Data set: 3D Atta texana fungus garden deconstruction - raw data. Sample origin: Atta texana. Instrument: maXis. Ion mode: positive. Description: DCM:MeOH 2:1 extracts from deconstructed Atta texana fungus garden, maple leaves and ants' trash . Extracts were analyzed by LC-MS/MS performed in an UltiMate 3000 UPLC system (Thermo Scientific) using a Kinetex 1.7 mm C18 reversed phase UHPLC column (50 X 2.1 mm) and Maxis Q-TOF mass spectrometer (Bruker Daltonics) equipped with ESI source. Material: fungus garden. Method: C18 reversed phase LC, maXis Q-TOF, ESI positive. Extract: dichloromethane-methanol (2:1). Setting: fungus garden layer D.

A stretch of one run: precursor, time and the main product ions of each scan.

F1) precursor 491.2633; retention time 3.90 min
M/Z & Intensity (%) \\
135.1182 & 74 \\
145.0978 & 100 \\
163.0729 & 83 \\
191.1033 & 76 \\
197.1324 & 91 \\
217.1580 & 78 \\
223.1455 & 87 \\
269.1519 & 71 \\
473.2427 & 72 \\
489.2509 & 97 \\

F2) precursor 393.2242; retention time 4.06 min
M/Z & Intensity (%) \\
109.0983 & 43 \\
149.0210 & 48 \\
159.1123 & 42 \\
183.1144 & 41 \\
185.1331 & 51 \\
201.1189 & 42 \\
243.1034 & 40 \\
377.2637 & 89 \\
391.2429 & 61 \\
393.2233 & 100 \\

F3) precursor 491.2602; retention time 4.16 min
M/Z & Intensity (%) \\
145.1018 & 19 \\
159.1143 & 19 \\
171.1183 & 19 \\
187.1479 & 21 \\
189.0901 & 20 \\
225.1053 & 17 \\
473.2529 & 17 \\
489.2450 & 39 \\
489.3476 & 17 \\
491.2646 & 100 \\

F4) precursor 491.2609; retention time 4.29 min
M/Z & Intensity (%) \\
107.0865 & 21 \\
119.0848 & 20 \\
159.1156 & 22 \\
185.1265 & 19 \\
187.1479 & 25 \\
205.1211 & 19 \\
335.1784 & 21 \\
473.2456 & 19 \\
489.2342 & 36 \\
491.2580 & 100 \\

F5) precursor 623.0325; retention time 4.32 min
M/Z & Intensity (%) \\
393.9715 & 26 \\
413.9767 & 17 \\
415.9712 & 14 \\
455.9881 & 23 \\
475.9930 & 27 \\
477.9888 & 44 \\
540.0060 & 100 \\
541.0096 & 13 \\
558.0161 & 34 \\
623.0314 & 90 \\

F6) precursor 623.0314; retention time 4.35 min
M/Z & Intensity (%) \\
331.9531 & 14 \\
393.9689 & 24 \\
413.9761 & 14 \\
415.9717 & 15 \\
455.9848 & 21 \\
475.9930 & 26 \\
477.9884 & 43 \\
540.0057 & 100 \\
558.0157 & 34 \\
623.0306 & 93 \\

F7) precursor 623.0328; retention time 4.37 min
M/Z & Intensity (%) \\
331.9533 & 13 \\
393.9707 & 25 \\
413.9779 & 14 \\
415.9749 & 15 \\
455.9867 & 19 \\
475.9946 & 25 \\
477.9890 & 44 \\
540.0055 & 100 \\
558.0148 & 37 \\
623.0321 & 91 \\

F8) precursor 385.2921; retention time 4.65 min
M/Z & Intensity (%) \\
119.0880 & 15 \\
137.1302 & 9 \\
159.1180 & 13 \\
173.1285 & 11 \\
185.1170 & 13 \\
205.1245 & 7 \\
239.1434 & 7 \\
253.0515 & 7 \\
383.2740 & 18 \\
385.2920 & 100 \\

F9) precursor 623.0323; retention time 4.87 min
M/Z & Intensity (%) \\
331.9537 & 13 \\
393.9705 & 25 \\
413.9758 & 15 \\
415.9722 & 13 \\
455.9862 & 20 \\
475.9932 & 24 \\
477.9878 & 36 \\
540.0051 & 100 \\
558.0159 & 32 \\
623.0309 & 97 \\

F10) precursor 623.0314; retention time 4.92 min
M/Z & Intensity (%) \\
331.9544 & 13 \\
393.9694 & 22 \\
413.9787 & 16 \\
455.9861 & 19 \\
475.9949 & 23 \\
477.9886 & 38 \\
540.0054 & 100 \\
541.0101 & 13 \\
558.0155 & 35 \\
623.0317 & 95 \\

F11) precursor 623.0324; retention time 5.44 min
M/Z & Intensity (%) \\
393.9698 & 21 \\
413.9752 & 14 \\
415.9703 & 14 \\
455.9856 & 21 \\
475.9926 & 26 \\
477.9865 & 41 \\
540.0039 & 100 \\
541.0091 & 14 \\
558.0145 & 37 \\
623.0299 & 94 \\

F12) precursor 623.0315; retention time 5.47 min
M/Z & Intensity (%) \\
331.9530 & 14 \\
393.9702 & 27 \\
413.9770 & 16 \\
415.9719 & 17 \\
455.9857 & 20 \\
475.9932 & 22 \\
477.9884 & 40 \\
540.0052 & 100 \\
558.0172 & 35 \\
623.0297 & 91 \\
